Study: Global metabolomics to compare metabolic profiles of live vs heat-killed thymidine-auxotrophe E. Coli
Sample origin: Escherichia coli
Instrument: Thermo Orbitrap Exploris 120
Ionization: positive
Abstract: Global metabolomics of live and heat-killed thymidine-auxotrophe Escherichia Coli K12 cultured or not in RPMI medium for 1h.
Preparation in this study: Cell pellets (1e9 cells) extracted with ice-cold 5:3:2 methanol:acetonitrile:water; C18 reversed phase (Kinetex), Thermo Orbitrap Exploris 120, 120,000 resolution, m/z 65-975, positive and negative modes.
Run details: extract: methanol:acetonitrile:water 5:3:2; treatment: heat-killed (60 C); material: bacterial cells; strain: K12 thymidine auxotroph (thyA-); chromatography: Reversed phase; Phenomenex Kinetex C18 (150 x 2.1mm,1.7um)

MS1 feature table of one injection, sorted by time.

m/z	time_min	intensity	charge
109.076	2.24	1.4e5	-
568.215	2.24	1.3e5	-
354.285	2.24	1.2e5	-
196.156	2.24	7.2e4	-
768.675	2.24	6.6e4	-
158.092	2.24	3.7e4	-
693.615	2.24	3.7e4	-
251.128	2.25	1.9e5	-
515.263	2.25	1.1e5	-
156.077	2.25	7.8e4	-
284.910	2.25	4.7e4	-
135.067	2.25	3.9e4	-
526.231	2.25	3.6e4	-
281.295	2.25	1.0e5	-
522.213	2.25	9.5e4	-
452.322	2.25	8.9e4	-
512.263	2.25	7.1e4	-
640.448	2.25	6.4e4	-
488.299	2.25	5.7e4	-
301.075	2.25	5.4e4	-
359.240	2.25	3.8e4	-
79.029	2.25	3.7e4	-
146.980	2.25	7.7e5	-
466.310	2.25	2.7e5	-
448.282	2.25	2.6e5	1
282.625	2.25	5.1e4	-
195.123	2.25	4.4e4	-
919.579	2.26	5.3e5	1
313.274	2.26	4.1e5	1
620.380	2.26	2.8e5	1
385.165	2.26	2.1e5	-
132.035	2.26	9.5e4	-
735.662	2.26	7.5e4	-
569.251	2.26	6.9e4	-
454.272	2.26	4.8e4	-
611.185	2.26	4.7e4	-
564.296	2.26	4.7e4	-
333.146	2.26	1.6e5	-
941.561	2.26	1.5e5	1
272.222	2.26	1.2e5	-
311.164	2.26	1.1e5	-
384.329	2.26	8.2e4	-
454.314	2.26	7.3e4	-
494.253	2.26	7.2e4	-
118.528	2.26	6.9e4	-
488.252	2.26	4.8e4	-
377.136	2.27	5.0e5	1
141.114	2.27	3.0e5	-
372.180	2.27	2.0e5	-
209.154	2.27	1.3e5	-
617.933	2.27	1.2e5	2
219.102	2.27	1.1e5	-
197.154	2.27	1.0e5	-
89.008	2.27	7.5e4	-
618.364	2.27	6.0e4	-
447.347	2.27	5.8e4	-
590.201	2.27	5.8e4	-
457.277	2.27	4.4e4	-
217.120	2.27	4.1e4	-
100.112	2.27	2.0e5	-
118.086	2.27	1.9e5	-
400.212	2.27	1.2e5	-
610.183	2.27	1.2e5	-
370.201	2.27	6.9e4	-
114.092	2.27	5.8e4	-
360.362	2.27	5.3e4	-
714.219	2.27	4.4e4	-
136.022	2.27	3.9e4	-
726.637	2.27	3.8e4	-
615.456	2.28	3.4e5	2
190.109	2.28	1.3e5	-
623.319	2.28	1.2e5	1
204.124	2.28	1.1e5	-
208.156	2.28	9.0e4	-
160.074	2.28	9.0e4	-
166.098	2.28	8.7e4	-
319.224	2.28	7.3e4	-
188.093	2.28	7.2e4	-
643.588	2.28	6.7e4	-
200.093	2.28	6.3e4	-
218.140	2.28	5.7e4	-
648.411	2.28	5.5e4	-
233.151	2.28	5.2e4	-
195.160	2.28	5.2e4	-
208.119	2.28	5.0e4	-
197.103	2.28	4.2e4	-
163.098	2.28	5.0e5	-
625.335	2.28	3.3e5	1
243.136	2.28	2.8e5	-
155.129	2.28	2.2e5	-
115.087	2.28	1.4e5	-
341.175	2.28	1.3e5	-
299.219	2.28	1.1e5	-
167.093	2.28	1.1e5	-
358.201	2.28	1.0e5	-
202.109	2.28	9.9e4	-
154.098	2.28	9.9e4	-
107.061	2.28	9.8e4	-
386.233	2.28	8.9e4	-
152.082	2.28	8.5e4	-
200.201	2.28	8.1e4	-
338.290	2.28	7.9e4	-
343.245	2.28	7.7e4	-
133.530	2.28	7.1e4	-
294.264	2.28	6.8e4	-
96.056	2.28	6.2e4	-
737.635	2.28	4.3e4	-
209.103	2.28	4.2e4	-
382.316	2.28	4.2e4	-
110.071	2.29	9.8e5	1
128.118	2.29	9.6e5	-
101.071	2.29	9.6e5	-
140.082	2.29	6.3e5	-
97.076	2.29	5.9e5	-
101.035	2.29	5.1e5	-
112.087	2.29	4.7e5	-
122.071	2.29	3.8e5	-
151.098	2.29	3.8e5	-
136.087	2.29	2.9e5	-
149.082	2.29	2.1e5	-
95.061	2.29	1.6e5	-
130.533	2.29	1.6e5	-
98.071	2.29	1.5e5	-
142.098	2.29	1.4e5	-
493.354	2.29	1.2e5	-
137.082	2.29	9.1e4	-
127.087	2.29	8.3e4	-
277.237	2.29	8.2e4	-
289.154	2.29	7.5e4	-
126.066	2.29	5.3e4	-
134.071	2.29	5.2e4	-
178.991	2.29	4.3e4	-
158.092	2.29	3.9e4	-
87.092	2.29	6.3e5	-
267.172	2.29	4.1e5	-
115.050	2.29	2.6e5	-
123.079	2.29	2.3e5	-
99.092	2.29	2.0e5	-
129.066	2.29	1.8e5	-
150.103	2.29	1.5e5	-
131.082	2.29	1.4e5	-
471.340	2.29	1.3e5	2
591.307	2.29	1.3e5	-
132.035	2.29	1.1e5	-
70.065	2.29	9.2e4	-
96.068	2.29	9.2e4	-
100.063	2.29	8.4e4	-
117.066	2.29	7.8e4	-
164.043	2.29	7.1e4	-
119.082	2.29	7.1e4	-
135.079	2.29	5.7e4	-
632.334	2.29	5.5e4	-
645.330	2.29	5.3e4	-
154.117	2.29	4.6e4	-
543.178	2.29	4.8e5	1
945.595	2.29	3.9e5	1
635.297	2.29	3.2e5	1
548.264	2.29	2.3e5	-
112.520	2.29	1.6e5	-
536.265	2.29	1.6e5	1
563.275	2.29	1.4e5	-
566.275	2.29	1.3e5	-
967.577	2.29	1.2e5	1
607.302	2.29	1.1e5	-
630.318	2.29	1.1e5	-
589.291	2.29	1.1e5	-
269.615	2.29	9.2e4	-
219.195	2.29	7.9e4	-
578.312	2.29	7.9e4	-
473.818	2.29	7.5e4	-
159.969	2.29	6.0e4	-
518.265	2.29	4.5e4	-
524.273	2.30	8.9e5	-
339.289	2.30	7.2e5	1
959.610	2.30	3.0e5	1
235.169	2.30	2.7e5	-
449.327	2.30	2.6e5	2
268.618	2.30	1.5e5	-
536.228	2.30	1.3e5	-
451.804	2.30	1.2e5	2
289.131	2.30	7.2e4	-
602.216	2.30	6.8e4	-
593.442	2.30	3.9e5	2
179.093	2.30	2.5e5	-
596.422	2.30	9.5e4	-
288.131	2.30	9.3e4	-
249.185	2.30	8.6e4	-
534.228	2.30	8.1e4	-
82.048	2.30	7.9e4	-
707.169	2.30	6.6e4	1
526.279	2.30	5.5e4	-
204.175	2.30	3.8e4	-
141.066	2.30	3.8e4	-
427.314	2.31	2.9e5	2
267.617	2.31	2.7e5	2
275.123	2.31	2.6e5	-
429.792	2.31	1.8e5	-
204.138	2.31	8.6e4	-
164.101	2.31	5.0e4	-
707.533	2.31	4.7e4	-
